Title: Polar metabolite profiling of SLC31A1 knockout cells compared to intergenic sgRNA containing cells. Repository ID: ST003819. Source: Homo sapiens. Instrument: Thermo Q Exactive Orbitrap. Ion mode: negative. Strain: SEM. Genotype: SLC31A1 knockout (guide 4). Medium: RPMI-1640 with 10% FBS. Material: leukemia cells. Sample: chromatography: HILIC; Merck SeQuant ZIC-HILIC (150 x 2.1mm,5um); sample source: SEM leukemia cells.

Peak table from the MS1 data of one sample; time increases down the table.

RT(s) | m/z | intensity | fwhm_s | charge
167 | 284.023 | 2.6e5 | 13 | -
167 | 450.972 | 2.3e5 | 36 | -
167 | 194.004 | 2.0e5 | 25 | -
168 | 124.994 | 1.4e6 | 59 | -
168 | 186.041 | 1.4e6 | 15 | -
168 | 162.993 | 5.5e5 | 8 | -
168 | 155.035 | 3.1e5 | 16 | -
168 | 178.978 | 2.7e5 | 14 | -
168 | 153.067 | 2.1e5 | 20 | -
168 | 126.905 | 1.9e5 | 13 | -
169 | 468.953 | 2.1e6 | 65 | -
169 | 178.999 | 1.0e6 | 79 | -
169 | 222.993 | 4.3e5 | 14 | -
169 | 714.928 | 3.8e5 | 58 | -
169 | 149.002 | 3.7e5 | 53 | -
169 | 101.061 | 3.4e5 | 14 | -
169 | 164.996 | 2.4e5 | 18 | -
169 | 149.004 | 2.4e5 | 61 | -
169 | 114.056 | 2.2e5 | 7 | -
169 | 447.012 | 2.1e5 | 28 | -
169 | 96.977 | 1.9e5 | 14 | -
169 | 792.544 | 1.8e5 | 10 | -
170 | 179.992 | 1.2e6 | 98 | -
170 | 151.998 | 5.8e5 | 79 | -
170 | 102.002 | 3.9e5 | 8 | -
170 | 194.987 | 3.5e5 | 92 | -
170 | 174.997 | 3.5e5 | 41 | -
170 | 132.012 | 2.5e5 | 8 | -
171 | 120.009 | 1.5e6 | 113 | 1
171 | 239.020 | 1.1e6 | 13 | -
171 | 136.040 | 7.5e5 | 14 | -
171 | 364.061 | 5.8e5 | 22 | -
171 | 105.019 | 5.5e5 | 8 | -
171 | 225.004 | 4.3e5 | 14 | -
171 | 109.041 | 3.0e5 | 20 | -
171 | 115.040 | 2.2e5 | 31 | -
171 | 185.987 | 1.6e5 | 66 | -
172 | 135.002 | 6.9e5 | 99 | -
172 | 163.985 | 3.4e5 | 66 | -
172 | 484.927 | 3.0e5 | 63 | -
172 | 447.221 | 1.8e5 | 66 | -
174 | 148.988 | 8.6e5 | 31 | -
174 | 149.994 | 8.4e5 | 100 | -
174 | 141.019 | 4.0e5 | 40 | -
174 | 193.017 | 2.7e5 | 18 | -
174 | 470.948 | 2.4e5 | 53 | -
174 | 426.954 | 2.4e5 | 36 | -
174 | 155.046 | 2.3e5 | 11 | -
174 | 183.030 | 2.3e5 | 26 | -
175 | 122.995 | 7.4e5 | 92 | -
175 | 178.929 | 6.7e5 | 43 | -
175 | 124.003 | 2.9e5 | 18 | -
175 | 94.006 | 2.1e5 | 89 | -
176 | 147.056 | 7.6e5 | 14 | -
176 | 224.020 | 2.9e5 | 14 | -
176 | 201.041 | 1.9e5 | 35 | -
176 | 96.977 | 1.8e5 | 9 | -
176 | 193.079 | 1.6e5 | 68 | -
177 | 241.035 | 1.7e6 | 14 | 1
177 | 178.984 | 1.4e6 | 26 | -
177 | 195.030 | 2.7e5 | 31 | -
177 | 207.030 | 2.6e5 | 20 | -
177 | 187.025 | 1.8e5 | 8 | -
177 | 180.984 | 1.6e5 | 7 | -
178 | 407.002 | 8.3e5 | 18 | 1
178 | 453.024 | 7.0e5 | 10 | 1
178 | 122.025 | 4.7e5 | 14 | -
178 | 245.067 | 4.3e5 | 15 | -
178 | 226.072 | 4.0e5 | 14 | -
178 | 240.015 | 1.8e5 | 8 | -
179 | 123.056 | 2.0e6 | 11 | 1
179 | 229.035 | 6.6e5 | 10 | -
179 | 389.009 | 5.6e5 | 11 | -
179 | 261.061 | 5.2e5 | 11 | -
179 | 190.054 | 4.3e5 | 14 | -
179 | 150.056 | 2.9e5 | 14 | -
179 | 253.035 | 2.8e5 | 41 | -
179 | 289.057 | 2.1e5 | 18 | -
179 | 348.978 | 1.9e5 | 16 | -
179 | 418.035 | 1.8e5 | 11 | -
180 | 297.025 | 2.8e5 | 20 | -
180 | 194.006 | 2.7e5 | 68 | -
180 | 166.993 | 1.8e5 | 31 | -
180 | 323.909 | 1.7e5 | 41 | -
182 | 165.019 | 1.4e6 | 15 | 1
182 | 194.046 | 1.1e6 | 10 | -
182 | 211.025 | 5.7e5 | 14 | -
182 | 225.040 | 4.6e5 | 14 | -
182 | 154.051 | 4.2e5 | 7 | -
182 | 742.955 | 2.8e5 | 28 | 1
182 | 185.009 | 2.3e5 | 10 | -
182 | 164.035 | 1.8e5 | 44 | -
182 | 447.012 | 1.8e5 | 20 | -
183 | 270.062 | 1.2e6 | 14 | 1
183 | 148.999 | 7.6e5 | 83 | -
183 | 222.993 | 3.7e5 | 26 | -
183 | 169.014 | 2.7e5 | 20 | -
183 | 180.030 | 2.1e5 | 63 | -
183 | 222.895 | 2.1e5 | 36 | -
184 | 182.046 | 1.3e6 | 15 | -
